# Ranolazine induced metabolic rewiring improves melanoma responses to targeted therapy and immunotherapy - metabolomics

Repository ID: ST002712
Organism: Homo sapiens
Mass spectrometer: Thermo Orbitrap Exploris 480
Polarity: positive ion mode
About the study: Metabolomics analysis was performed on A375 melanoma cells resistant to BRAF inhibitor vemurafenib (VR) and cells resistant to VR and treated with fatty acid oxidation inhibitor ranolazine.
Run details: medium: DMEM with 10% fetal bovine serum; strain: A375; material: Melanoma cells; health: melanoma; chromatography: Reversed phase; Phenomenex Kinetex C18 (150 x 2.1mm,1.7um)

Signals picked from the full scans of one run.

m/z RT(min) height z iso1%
122.071 3.43 3.5e5 - -
98.071 3.43 2.8e5 - -
138.103 3.43 2.5e5 - -
96.068 3.43 2.2e5 - -
151.098 3.43 2.1e5 - -
140.118 3.43 1.4e5 - -
148.087 3.43 1.2e5 - -
135.079 3.43 1.1e5 - -
120.056 3.43 1.0e5 - -
125.107 3.43 1.0e5 - -
100.039 3.43 8.3e4 - -
137.082 3.43 8.1e4 - -
142.134 3.43 7.7e4 - -
179.093 3.43 2.6e5 - -
202.109 3.43 1.3e5 - -
649.398 3.44 4.5e4 - -
128.118 3.45 5.3e5 - -
136.087 3.45 2.7e5 - -
175.098 3.45 1.2e5 - -
131.082 3.45 1.1e5 - -
138.066 3.45 9.2e4 - -
84.510 3.45 7.2e4 - -
108.056 3.45 6.0e4 - -
166.134 3.45 6.0e4 - -
134.071 3.45 5.4e4 - -
147.067 3.45 4.9e4 - -
103.087 3.45 4.5e4 - -
704.452 3.46 6.3e4 1 55
110.020 3.46 5.3e5 - -
647.392 3.46 4.3e5 1 42
146.980 3.46 3.7e5 - -
663.366 3.46 7.9e4 1 49
343.286 3.46 4.8e4 - -
284.295 3.47 1.2e5 1 23
110.020 3.48 3.7e5 - -
310.310 3.48 5.5e4 - -
381.298 3.52 5.0e4 - -
146.980 3.53 3.4e5 - -
140.068 3.53 1.1e5 - -
175.098 3.53 6.0e4 - -
227.409 3.54 7.5e4 - -
128.118 3.55 5.4e5 - -
123.079 3.55 7.6e5 - -
676.421 3.57 9.6e5 1 40
635.335 3.57 6.1e5 1 42
68.818 3.57 2.3e5 - -
68.268 3.57 1.6e5 - -
594.494 3.57 1.2e5 1 36
491.337 3.57 1.0e5 1 28
68.930 3.57 8.6e4 - -
441.355 3.57 7.6e4 1 25
68.379 3.57 6.0e4 - -
597.379 3.57 5.3e4 1 42
75.158 3.57 4.6e4 - -
640.421 3.57 4.1e5 1 41
654.437 3.57 6.2e4 - -
683.463 3.57 5.5e4 - -
727.453 3.58 5.7e4 - -
110.522 3.59 5.0e4 - -
925.271 3.59 9.7e4 - -
140.082 3.60 7.4e5 1 6
110.020 3.60 7.3e5 - -
146.980 3.60 3.9e5 - -
119.086 3.60 9.8e4 - -
150.103 3.60 9.2e4 - -
192.124 3.60 8.8e4 - -
190.109 3.60 8.3e4 - -
180.124 3.60 7.3e4 - -
206.140 3.60 6.4e4 - -
955.591 3.60 6.0e4 1 58
96.068 3.60 1.9e5 - -
135.079 3.60 1.2e5 - -
72.044 3.60 1.0e5 - -
926.269 3.60 9.7e4 1 49
778.536 3.60 8.9e4 - -
137.082 3.60 7.9e4 - -
788.557 3.61 4.5e4 - -
128.118 3.61 6.5e5 - -
163.098 3.61 5.8e5 - -
126.103 3.62 5.5e5 - -
112.087 3.62 4.0e5 - -
111.092 3.62 3.9e5 - -
151.098 3.62 2.3e5 - -
167.129 3.62 2.1e5 - -
155.129 3.62 1.6e5 - -
169.145 3.62 1.3e5 - -
924.270 3.62 1.2e5 - -
194.140 3.62 1.1e5 - -
179.129 3.62 1.0e5 - -
114.103 3.62 9.8e4 - -
178.109 3.62 8.4e4 - -
101.107 3.62 8.2e4 - -
208.156 3.62 7.6e4 - -
166.134 3.62 7.1e4 - -
164.118 3.62 6.0e4 - -
204.124 3.62 5.7e4 - -
667.528 3.62 4.5e4 - -
139.098 3.62 4.5e4 - -
136.087 3.62 2.1e5 - -
152.082 3.63 8.7e4 - -
134.071 3.63 5.7e4 - -
161.082 3.63 2.2e5 - -
175.098 3.63 1.2e5 - -
227.409 3.63 9.0e4 - -
163.098 3.64 6.6e5 - -
200.093 3.64 9.1e4 - -
177.077 3.64 4.9e4 - -
100.059 3.64 8.4e4 - -
123.079 3.65 8.0e5 1 8
95.061 3.65 3.2e5 - -
107.061 3.65 2.3e5 - -
82.053 3.65 1.4e5 - -
96.056 3.65 1.1e5 - -
85.040 3.65 9.0e4 - -
121.064 3.65 8.8e4 - -
138.066 3.65 8.3e4 - -
578.439 3.65 5.6e4 1 42
76.039 3.65 6.5e4 - -
126.103 3.65 4.8e5 - -
538.162 3.66 3.0e5 1 36
277.128 3.66 2.7e5 - -
175.098 3.66 1.0e5 - -
165.077 3.66 6.7e4 - -
541.121 3.66 4.6e4 - -
796.526 3.66 4.5e4 1 59
146.980 3.67 4.1e5 - -
140.082 3.68 8.9e5 1 7
123.079 3.69 8.2e5 - -
128.118 3.69 6.0e5 - -
126.103 3.69 3.9e5 - -
96.068 3.69 1.9e5 - -
114.074 3.69 1.5e5 - -
82.053 3.69 1.3e5 - -
96.056 3.69 1.0e5 - -
754.536 3.69 5.6e5 - -
816.589 3.69 5.1e4 - -
740.557 3.70 5.0e4 - -
140.082 3.74 8.4e5 - -
131.082 3.74 1.7e5 - -
100.039 3.74 1.1e5 - -
68.268 3.74 3.6e5 - -
68.818 3.75 2.6e5 - -
75.158 3.75 1.7e5 - -
628.421 3.75 1.0e5 1 32
131.534 3.75 6.9e4 - -
75.270 3.75 6.6e4 - -
71.158 3.75 6.4e4 - -
68.379 3.75 2.4e5 - -
491.337 3.75 6.4e4 - -
178.109 3.76 8.0e4 - -
188.958 3.76 4.9e4 - -
90.507 3.76 4.9e4 - -
110.071 3.76 8.9e5 - -
97.076 3.76 7.9e5 - -
111.092 3.76 6.4e5 - -
153.113 3.76 6.4e5 1 8
95.061 3.76 4.9e5 - -
122.071 3.76 4.6e5 - -
151.098 3.76 3.8e5 - -
597.379 3.76 3.7e5 1 52
136.087 3.76 3.6e5 - -
98.071 3.76 3.3e5 - -
167.129 3.76 3.3e5 - -
149.082 3.76 3.2e5 - -
161.082 3.76 3.2e5 - -
101.035 3.76 2.5e5 - -
96.068 3.76 2.5e5 - -
138.103 3.76 2.4e5 - -
70.065 3.76 2.3e5 - -
176.106 3.76 2.3e5 - -
160.074 3.76 2.2e5 - -
167.093 3.76 2.1e5 - -
115.050 3.76 2.1e5 - -
169.145 3.76 2.0e5 - -
148.087 3.76 1.9e5 - -
152.118 3.76 1.9e5 - -
202.109 3.76 1.8e5 - -
683.464 3.76 1.8e5 1 40
175.098 3.76 1.7e5 - -
85.040 3.76 1.7e5 - -
138.066 3.76 1.6e5 - -
96.056 3.76 1.6e5 - -
177.113 3.76 1.6e5 - -
76.039 3.76 1.6e5 - -
192.124 3.76 1.5e5 - -
72.044 3.76 1.4e5 - -
724.490 3.76 1.3e5 1 52
152.082 3.76 1.3e5 - -
72.081 3.76 1.3e5 - -
120.056 3.76 1.3e5 - -
125.107 3.76 1.3e5 - -
181.145 3.76 1.3e5 - -
190.109 3.76 1.2e5 - -
179.129 3.76 1.2e5 - -
121.064 3.76 1.2e5 - -
180.124 3.76 1.1e5 - -
108.068 3.76 1.0e5 - -
154.134 3.76 1.0e5 - -
196.156 3.76 1.0e5 - -
204.124 3.76 9.6e4 - -
